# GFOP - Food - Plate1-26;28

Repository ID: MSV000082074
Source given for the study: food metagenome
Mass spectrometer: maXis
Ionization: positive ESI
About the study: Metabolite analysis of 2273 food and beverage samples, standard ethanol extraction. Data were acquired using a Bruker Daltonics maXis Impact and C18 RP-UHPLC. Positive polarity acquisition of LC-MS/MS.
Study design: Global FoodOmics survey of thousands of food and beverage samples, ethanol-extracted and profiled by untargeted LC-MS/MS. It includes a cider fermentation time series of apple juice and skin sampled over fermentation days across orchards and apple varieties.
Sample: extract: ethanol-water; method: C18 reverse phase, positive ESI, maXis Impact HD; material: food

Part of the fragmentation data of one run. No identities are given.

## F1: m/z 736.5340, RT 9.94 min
**large [> 20 %]** 184.0736	736.5338
**small [≤ 5 %]** 108.0852	117.0906	185.0769	482.3106	575.5032	576.5095	734.0217	734.5691

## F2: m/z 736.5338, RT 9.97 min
**large [> 20 %]** 184.0737	736.5341
**medium [5–20 %]** 734.5687
**small [≤ 5 %]** 185.0763

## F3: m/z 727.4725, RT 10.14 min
**large [> 20 %]** 184.0729	727.4698
**medium [5–20 %]** 551.5090	552.5098	553.5098
**small [≤ 5 %]** 83.0897	85.1015	185.0738	200.1218	239.2390	262.2504	313.2777	316.2868	550.4895	550.5239	552.4291	605.5464	704.4685	704.9666

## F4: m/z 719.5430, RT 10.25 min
**large [> 20 %]** 551.5031	719.5428
**medium [5–20 %]** 184.0739	381.2618	437.2861	552.5110	575.5025	577.5167
**small [≤ 5 %]** 95.0869	239.2368	262.2532	263.2572	282.2764	306.2773	313.2719	337.2755	339.2915	382.2640	536.4995	537.5099	576.5012	599.5007	601.5186	602.5265	603.5356	621.4871	623.4982	624.5105	717.5266

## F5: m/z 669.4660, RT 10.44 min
**large [> 20 %]** 333.2047	573.4849	575.5083	651.4567	667.4021	669.4703
**medium [5–20 %]** 109.1005	119.0867	261.2220	313.2853	315.1906	334.2055	335.2094	337.2746	339.2834	389.2293	652.4612
**small [≤ 5 %]** 311.2975	667.0875

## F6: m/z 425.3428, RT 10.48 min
**large [> 20 %]** 96.0452	165.0912	348.3228	422.3995
**medium [5–20 %]** 137.1319	138.1047	149.0974	151.0767	152.1071	153.1129	163.1137	164.0820	166.0936	170.1165	175.1087	177.0926	189.0866	191.1053	203.1091	205.1217	219.1425	231.1381	306.3187	324.3263	325.3316	349.3313	405.3970	406.4002	423.4026
**small [≤ 5 %]** 137.0965	163.0746	190.1005	203.1451	216.1146	217.1235	245.1536

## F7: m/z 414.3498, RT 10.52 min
**large [> 20 %]** 150.0676	151.0759	152.0804	191.1075	414.3502
**medium [5–20 %]** 177.0985
**small [≤ 5 %]** 137.0579	164.0812	192.1094

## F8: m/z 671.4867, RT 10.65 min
**large [> 20 %]** 333.2027	671.4865
**medium [5–20 %]** 389.2297
**small [≤ 5 %]** 123.1168	334.2066	339.2891	340.2943	390.2281	573.4925	575.5067	577.5151	585.4092	653.4763	668.4048	668.6208	669.4207	669.4674	669.9444

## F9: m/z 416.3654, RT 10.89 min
**large [> 20 %]** 150.0679	151.0752	191.1072	416.3654
**medium [5–20 %]** 152.0801	177.0914
**small [≤ 5 %]** 122.0731	123.0797	135.0816	163.0751	164.0828	192.1097	205.1229

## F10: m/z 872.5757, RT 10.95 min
**large [> 20 %]** 872.5757
**small [≤ 5 %]** 87.0446	157.1221	159.1337	184.0722	200.1233	203.1299	287.1874	417.2476	475.2968	533.3281	534.3205	591.3727	600.5067	649.4146	707.4481	708.4593	765.4936	823.5388	824.5342	850.0757	850.5734	869.7207	870.1076	870.5990

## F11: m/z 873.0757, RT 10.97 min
**large [> 20 %]** 873.0781
**small [≤ 5 %]** 87.0435	99.0820	157.1229	200.1216	359.2002	417.2467	475.2824	533.3288	591.3806	592.3841	649.4103	707.4554	765.4870	766.5219	823.5347	824.5311	849.5751	850.0609	850.5935	870.5961	870.6929	871.1119

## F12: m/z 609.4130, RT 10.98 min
**large [> 20 %]** 609.4111
**medium [5–20 %]** 575.4979	607.5202
**small [≤ 5 %]** 282.3158	299.3094	339.2921	438.2888	496.3318	607.4839

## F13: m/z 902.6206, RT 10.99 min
**large [> 20 %]** 902.6229
**small [≤ 5 %]** 117.0920	157.1052	175.1325	186.1250	233.1773	389.2506	447.2944	505.3257	563.3773	599.5039	601.5215	603.5284	621.4183	679.4662	680.4671	737.4989	853.5804

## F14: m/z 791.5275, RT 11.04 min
**large [> 20 %]** 184.0741	339.2930	791.5281
**medium [5–20 %]** 185.0746	337.2733	473.1622	535.2816	601.5211	619.5247	789.5756	789.6058
**small [≤ 5 %]** 787.5566	788.6155

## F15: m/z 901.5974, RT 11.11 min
**large [> 20 %]** 901.5957
**small [≤ 5 %]** 87.0437	117.0929	157.1196	200.1203	229.1364	258.1638	341.1921	417.2401	475.2924	533.3253	591.3806	592.3683	603.5349	649.4094	707.4515	765.5012	823.5427	899.1269	899.6213

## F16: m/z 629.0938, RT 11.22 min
**large [> 20 %]** 629.0936
**small [≤ 5 %]** 319.2278	389.2528	438.2940	447.2968	496.3400	621.4206	626.3073

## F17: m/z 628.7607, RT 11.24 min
**large [> 20 %]** 628.7583
**small [≤ 5 %]** 389.2501	409.2728	447.2908	496.3260	530.3749	586.4384	621.4202	625.3059	625.3912

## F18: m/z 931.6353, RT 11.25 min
**large [> 20 %]** 931.6359
**medium [5–20 %]** 762.5039
**small [≤ 5 %]** 99.0818	157.1258	164.0114	475.2906	591.3713	649.4059	763.5085	765.4780	823.5319	928.1511	928.6729

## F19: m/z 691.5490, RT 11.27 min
**large [> 20 %]** 691.5488
**medium [5–20 %]** 353.2641	409.2907
**small [≤ 5 %]** 339.2914	354.2699	410.2875	575.5108	597.4825	689.4455	689.5164

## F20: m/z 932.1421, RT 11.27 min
**large [> 20 %]** 930.6175	932.1422
**medium [5–20 %]** 762.5135
**small [≤ 5 %]** 164.0089	621.4126	707.4444	763.5142	765.4951

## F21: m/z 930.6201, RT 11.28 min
**large [> 20 %]** 930.6154
**medium [5–20 %]** 762.4986
**small [≤ 5 %]** 159.1398	164.0088	200.1228	341.1898	417.2464	418.2593	447.3023	475.2817	476.2926	533.3278	591.3582	622.4854	707.4535	708.4579	719.4630	763.4911	764.5134	765.4937	881.5798	928.1535	928.6394

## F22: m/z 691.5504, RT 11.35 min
**large [> 20 %]** 691.5502
**medium [5–20 %]** 353.2663	409.2924	575.4975	688.6470	689.5349
**small [≤ 5 %]** 687.6425	689.6492

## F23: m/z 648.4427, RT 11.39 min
**large [> 20 %]** 648.4407
**medium [5–20 %]** 645.4771

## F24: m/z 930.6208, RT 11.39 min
**large [> 20 %]** 930.6215
**medium [5–20 %]** 164.0090	762.5009	763.5061
**small [≤ 5 %]** 621.4882	719.4736	928.1389	928.6361

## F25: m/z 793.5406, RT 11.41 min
**large [> 20 %]** 793.5436
**medium [5–20 %]** 339.2947	511.2890	537.3038
**small [≤ 5 %]** 603.5435	617.4849	791.5588

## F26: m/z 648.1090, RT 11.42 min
**large [> 20 %]** 648.1064
**small [≤ 5 %]** 313.2042	380.2424	644.6578	645.5094

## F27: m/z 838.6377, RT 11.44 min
**large [> 20 %]** 838.6384
**small [≤ 5 %]** 184.0758	339.2867	439.2769	498.3145	662.6089	680.6199

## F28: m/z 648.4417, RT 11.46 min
**large [> 20 %]** 648.4414
**small [≤ 5 %]** 87.0456	99.0774	389.2504	447.2973	467.3137	632.7607

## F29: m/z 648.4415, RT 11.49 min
**large [> 20 %]** 648.4422
**small [≤ 5 %]** 313.2050	389.2517	409.2633	632.0912	632.4268	646.5365

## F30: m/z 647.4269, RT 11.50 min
**large [> 20 %]** 647.4231
**medium [5–20 %]** 438.7881	447.2918	621.4268	632.4254	644.6401

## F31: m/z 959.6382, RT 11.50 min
**large [> 20 %]** 959.6415
**small [≤ 5 %]** 99.0809	175.1353	200.1216	229.1421	505.3375	533.3275	591.3688	650.4169	707.4633	765.5003	881.5917	882.5797	957.1595	957.6456

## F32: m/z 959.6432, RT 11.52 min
**large [> 20 %]** 959.6385
**small [≤ 5 %]** 99.0807	157.1191	475.2885	533.3348	592.3743	649.4232	707.4523	823.5399	957.1539

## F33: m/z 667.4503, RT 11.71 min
**large [> 20 %]** 667.4519
**small [≤ 5 %]** 467.3199	496.3297	510.5661	568.8696	651.7707	652.1006	662.5673	665.5369

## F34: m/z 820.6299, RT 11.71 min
**large [> 20 %]** 820.6277

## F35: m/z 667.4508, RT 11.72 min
**large [> 20 %]** 667.4504
**small [≤ 5 %]** 115.9647	380.2464	380.7411	409.2677	417.2439	423.2668	467.3106	505.3354	525.8548	621.4277	651.4290	651.7668	665.5522

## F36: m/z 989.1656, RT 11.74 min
**large [> 20 %]** 989.1603
**small [≤ 5 %]** 824.5403

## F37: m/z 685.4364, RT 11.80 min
**large [> 20 %]** 685.4370

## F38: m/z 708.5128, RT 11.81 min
**large [> 20 %]** 495.2671	496.2710	551.3307	552.3280	607.3914	608.3953	663.4550	664.4597
**medium [5–20 %]** 439.2040	497.2676	553.3353	609.3958	665.4634
**small [≤ 5 %]** 440.2046	687.4768	708.5079

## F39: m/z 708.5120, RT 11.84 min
**large [> 20 %]** 495.2664	551.3286	552.3324	607.3918	608.3928	663.4547	664.4592
**medium [5–20 %]** 439.2035	496.2694	553.3387	609.4000	665.4563
**small [≤ 5 %]** 440.2047	497.2758	551.2237	708.5134

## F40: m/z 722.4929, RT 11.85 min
**large [> 20 %]** 685.4363	686.4388
**medium [5–20 %]** 495.2662	551.3292	552.3325	607.3910	608.3940	663.4535	664.4557
**small [≤ 5 %]** 496.2691
